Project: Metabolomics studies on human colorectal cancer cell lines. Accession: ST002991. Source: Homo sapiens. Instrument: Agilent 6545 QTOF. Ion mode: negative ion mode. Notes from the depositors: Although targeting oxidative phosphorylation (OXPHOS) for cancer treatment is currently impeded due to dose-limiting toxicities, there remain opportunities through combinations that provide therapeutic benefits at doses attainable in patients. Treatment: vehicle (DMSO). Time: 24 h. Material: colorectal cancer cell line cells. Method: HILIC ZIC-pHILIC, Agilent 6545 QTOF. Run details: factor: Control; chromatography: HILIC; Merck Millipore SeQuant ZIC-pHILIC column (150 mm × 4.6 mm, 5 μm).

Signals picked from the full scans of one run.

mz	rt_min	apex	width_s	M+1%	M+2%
530.967	30.31	2.7e3	13	-	-
234.956	30.31	2.6e3	24	-	-
135.985	30.31	2.5e3	7	-	-
440.980	30.31	2.4e3	3	-	-
342.048	30.31	2.4e3	47	-	-
95.981	30.32	8.3e3	10	-	-
297.173	30.32	7.1e3	8	-	-
96.979	30.32	7.0e3	8	-	-
265.153	30.32	5.9e3	5	-	-
688.949	30.32	5.8e3	5	-	-
283.283	30.32	5.1e3	95	-	-
480.970	30.32	5.0e3	11	-	-
835.156	30.32	4.2e3	34	-	-
137.940	30.32	4.0e3	8	-	-
95.992	30.32	4.0e3	9	-	-
77.970	30.32	3.8e3	10	-	-
232.943	30.32	3.2e3	6	-	-
666.831	30.32	3.2e3	11	68	-
355.079	30.32	2.9e3	9	-	-
497.166	30.32	2.7e3	4	-	-
96.960	30.32	2.5e3	17	-	-
376.031	30.32	2.4e3	18	-	-
398.066	30.32	2.3e3	11	-	-
139.998	30.32	2.2e3	5	-	-
390.986	30.32	2.1e3	3	-	-
172.007	30.32	2.1e3	3	-	-
396.864	30.33	1.1e4	5	28	25
208.025	30.33	1.0e4	18	-	-
86.000	30.33	8.9e3	88	-	-
439.876	30.33	8.6e3	7	-	-
339.222	30.33	8.6e3	12	25	-
499.150	30.33	8.4e3	7	28	-
335.902	30.33	8.3e3	6	-	-
518.851	30.33	8.1e3	5	42	-
485.134	30.33	8.1e3	7	29	-
132.923	30.33	8.0e3	16	-	-
344.041	30.33	7.9e3	30	-	-
232.924	30.33	6.7e3	5	-	-
154.947	30.33	6.5e3	7	-	-
817.146	30.33	6.3e3	59	53	-
338.902	30.33	6.1e3	5	-	-
233.020	30.33	5.8e3	16	-	-
251.030	30.33	5.7e3	13	-	-
604.014	30.33	5.5e3	7	34	-
652.087	30.33	5.5e3	43	54	-
622.825	30.33	5.2e3	6	49	33
329.093	30.33	5.1e3	100	-	-
513.165	30.33	5.0e3	5	-	-
335.922	30.33	4.9e3	5	-	-
347.104	30.33	4.9e3	121	34	-
604.114	30.33	4.8e3	68	-	-
291.160	30.33	4.6e3	10	-	-
132.938	30.33	4.6e3	16	-	-
451.078	30.33	4.5e3	83	-	-
634.075	30.33	4.5e3	116	51	-
439.899	30.33	4.3e3	9	-	-
517.854	30.33	4.3e3	6	-	-
588.854	30.33	4.3e3	16	56	-
344.063	30.33	4.2e3	15	-	-
726.107	30.33	4.1e3	9	45	-
332.903	30.33	4.0e3	15	-	-
154.962	30.33	3.9e3	7	-	-
257.927	30.33	3.9e3	10	-	-
411.089	30.33	3.9e3	5	-	-
379.931	30.33	3.8e3	20	-	-
364.893	30.33	3.7e3	28	-	-
183.012	30.33	3.6e3	15	-	-
414.877	30.33	3.5e3	5	-	-
853.167	30.33	3.5e3	28	-	-
1007.002	30.33	3.3e3	80	-	-
471.118	30.33	3.2e3	5	-	-
251.050	30.33	3.2e3	22	-	-
310.903	30.33	3.0e3	3	-	-
362.896	30.33	2.9e3	10	-	-
329.114	30.33	2.9e3	64	-	-
561.867	30.33	2.9e3	16	-	-
599.099	30.33	2.7e3	57	70	-
347.125	30.33	2.7e3	48	-	-
630.016	30.33	2.7e3	11	-	-
708.595	30.33	2.6e3	32	-	-
291.180	30.33	2.6e3	6	-	-
66.010	30.33	2.6e3	22	-	-
121.043	30.33	2.6e3	51	-	-
669.113	30.33	2.5e3	9	-	-
381.067	30.33	2.4e3	5	-	-
621.827	30.33	2.4e3	6	-	-
665.833	30.33	2.4e3	11	-	-
395.869	30.33	2.3e3	5	-	-
852.178	30.33	2.3e3	8	-	-
332.924	30.33	2.3e3	7	-	-
253.528	30.33	2.2e3	4	-	-
692.827	30.33	2.2e3	23	-	-
726.796	30.33	2.1e3	6	-	-
560.874	30.34	1.0e4	108	-	-
135.945	30.34	1.0e4	7	-	-
380.905	30.34	9.5e3	12	32	20
484.880	30.34	8.4e3	14	38	25
440.894	30.34	7.9e3	5	-	-
416.089	30.34	7.4e3	68	-	-
115.934	30.34	6.7e3	17	-	-
544.847	30.34	6.6e3	9	41	30
396.887	30.34	5.3e3	5	-	-
397.084	30.34	5.3e3	15	-	-
380.926	30.34	5.1e3	11	-	-
379.908	30.34	4.8e3	11	-	-
543.849	30.34	4.2e3	9	-	-
416.111	30.34	3.9e3	14	-	-
500.840	30.34	3.8e3	7	48	-
78.969	30.34	3.3e3	10	-	-
326.051	30.34	3.1e3	52	-	-
617.166	30.34	2.8e3	50	-	-
233.039	30.34	2.8e3	40	-	-
707.598	30.34	2.6e3	8	-	-
294.134	30.34	2.5e3	62	-	-
207.012	30.34	2.5e3	6	-	-
648.821	30.34	2.5e3	14	62	-
508.064	30.34	2.4e3	14	-	-
606.857	30.34	2.3e3	32	-	-
224.020	30.34	2.3e3	34	-	-
516.567	30.34	2.2e3	6	102	-
364.915	30.34	2.2e3	8	-	-
472.119	30.34	2.1e3	7	-	-
190.031	30.35	6.9e3	131	-	-
258.940	30.35	6.4e3	23	-	-
1047.907	30.35	6.2e3	30	-	-
146.040	30.35	6.1e3	69	-	-
135.969	30.35	5.5e3	24	-	-
339.925	30.35	5.3e3	78	-	-
483.882	30.35	4.8e3	12	-	-
608.106	30.35	4.0e3	11	75	-
648.026	30.35	3.6e3	32	43	-
716.606	30.35	3.6e3	14	128	-
342.025	30.35	3.6e3	116	-	-
391.093	30.35	3.4e3	100	-	-
373.105	30.35	2.8e3	20	-	-
808.139	30.35	2.5e3	5	75	-
197.958	30.35	2.5e3	21	-	-
483.908	30.35	2.5e3	9	-	-
691.828	30.35	2.2e3	16	-	-
647.822	30.35	2.2e3	13	-	-
770.802	30.35	2.2e3	9	-	-
283.264	30.36	1.1e4	97	-	-
146.025	30.36	9.9e3	123	-	-
594.963	30.36	6.6e3	128	-	-
326.031	30.36	5.4e3	80	-	-
670.098	30.36	4.9e3	17	59	-
373.083	30.36	4.4e3	87	-	-
268.029	30.36	4.2e3	41	-	-
256.236	30.36	2.8e3	66	-	-
259.922	30.37	3.3e3	18	-	-
343.057	30.37	3.0e3	28	-	-
617.103	30.37	2.4e3	7	-	-
616.092	30.37	2.3e3	27	-	-
498.978	30.39	6.1e3	5	-	-
708.094	30.39	4.9e3	23	-	-
836.156	30.39	2.4e3	37	-	-
255.252	30.40	5.4e3	72	-	-
587.856	30.40	2.7e3	28	-	-
247.460	30.41	5.0e3	6	-	-
191.018	30.42	2.5e3	47	-	-
344.063	30.44	2.8e3	4	-	-
1170.977	30.45	1.0e4	135	-	-
339.903	30.46	9.4e3	76	-	-
981.013	30.46	4.1e3	45	-	-
405.906	30.46	2.1e3	16	-	-
247.452	30.48	5.5e3	4	-	-
605.110	30.48	3.1e3	64	-	-
301.931	30.49	2.3e3	22	-	-
258.941	30.51	4.5e3	10	-	-
794.951	30.54	5.1e3	85	-	-
424.912	30.57	2.2e3	15	-	-
138.020	30.58	2.5e3	53	-	-
166.070	30.60	2.3e3	32	-	-
163.988	30.61	5.8e3	36	-	-
251.050	30.61	2.3e3	13	-	-
344.063	30.61	2.2e3	12	-	-
444.998	30.62	5.1e3	10	-	-
245.918	30.62	2.8e3	81	-	-
247.452	30.63	4.5e3	5	-	-
416.112	30.63	3.2e3	17	-	-
164.003	30.64	3.1e3	39	-	-
346.936	30.68	2.9e3	36	-	-
346.939	30.69	2.4e3	11	-	-
437.093	30.70	2.2e3	14	-	-
693.973	30.70	2.1e3	44	-	-
494.996	30.73	4.0e3	7	-	-
250.975	30.75	3.3e3	14	-	-
603.988	30.78	2.8e3	5	-	-
87.007	30.79	3.7e3	30	-	-
433.069	30.80	4.0e3	56	-	-
828.990	30.80	3.1e3	133	-	-
419.078	30.81	2.5e3	11	-	-
444.998	30.85	3.8e3	5	-	-
560.901	30.87	4.4e3	9	-	-
644.960	30.87	4.4e3	96	-	-
247.459	30.87	4.1e3	5	-	-
433.093	30.87	2.3e3	26	-	-
436.111	30.88	4.4e3	6	-	-
293.197	30.88	2.4e3	20	-	-
345.939	30.88	2.2e3	32	-	-
